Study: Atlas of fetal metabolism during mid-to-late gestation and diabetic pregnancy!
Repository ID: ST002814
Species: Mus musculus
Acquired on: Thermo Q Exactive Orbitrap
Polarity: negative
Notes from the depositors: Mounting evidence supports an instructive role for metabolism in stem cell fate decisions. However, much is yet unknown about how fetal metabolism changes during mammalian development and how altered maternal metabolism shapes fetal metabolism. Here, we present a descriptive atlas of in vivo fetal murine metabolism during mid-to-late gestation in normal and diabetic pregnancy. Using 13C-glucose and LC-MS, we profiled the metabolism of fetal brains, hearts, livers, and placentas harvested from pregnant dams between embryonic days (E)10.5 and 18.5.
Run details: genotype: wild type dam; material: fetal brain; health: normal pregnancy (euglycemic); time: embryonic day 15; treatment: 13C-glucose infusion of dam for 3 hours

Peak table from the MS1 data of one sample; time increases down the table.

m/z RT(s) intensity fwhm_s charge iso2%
780.600 1135 2.0e4 45 - -
586.671 1135 2.0e4 38 - -
436.785 1135 2.0e4 35 - -
118.970 1135 2.0e4 34 - -
240.861 1135 1.9e4 24 - -
260.896 1135 1.9e4 17 - -
720.598 1135 1.8e4 51 - -
139.955 1135 1.8e4 31 - -
478.722 1135 1.7e4 48 - -
644.687 1135 1.7e4 24 - -
519.719 1135 1.6e4 31 - -
858.508 1135 1.6e4 41 - -
742.643 1135 1.5e4 51 - -
474.726 1139 1.8e5 55 - -
496.707 1139 1.8e5 45 - -
115.973 1139 1.7e5 31 - -
97.982 1139 1.6e5 34 - -
116.962 1139 1.6e5 41 - -
536.725 1139 1.5e5 51 - -
242.893 1139 1.4e5 27 - -
256.868 1139 1.4e5 24 - -
430.736 1139 1.2e5 31 - -
512.681 1139 1.2e5 51 - -
360.859 1139 9.2e4 27 - -
476.723 1139 8.4e4 34 - -
116.963 1139 8.1e4 31 - -
174.922 1139 8.0e4 27 - -
498.705 1139 7.6e4 51 - -
159.004 1139 7.3e4 38 - -
574.681 1139 7.3e4 51 - -
98.947 1139 7.2e4 27 - -
116.975 1139 6.5e4 24 - -
160.954 1139 6.4e4 28 - -
340.810 1139 6.2e4 24 - -
72.962 1139 6.1e4 17 - -
116.949 1139 5.9e4 38 - -
432.734 1139 5.4e4 27 - -
284.883 1139 4.8e4 31 - -
634.618 1139 4.4e4 45 - -
734.574 1139 4.2e4 41 - -
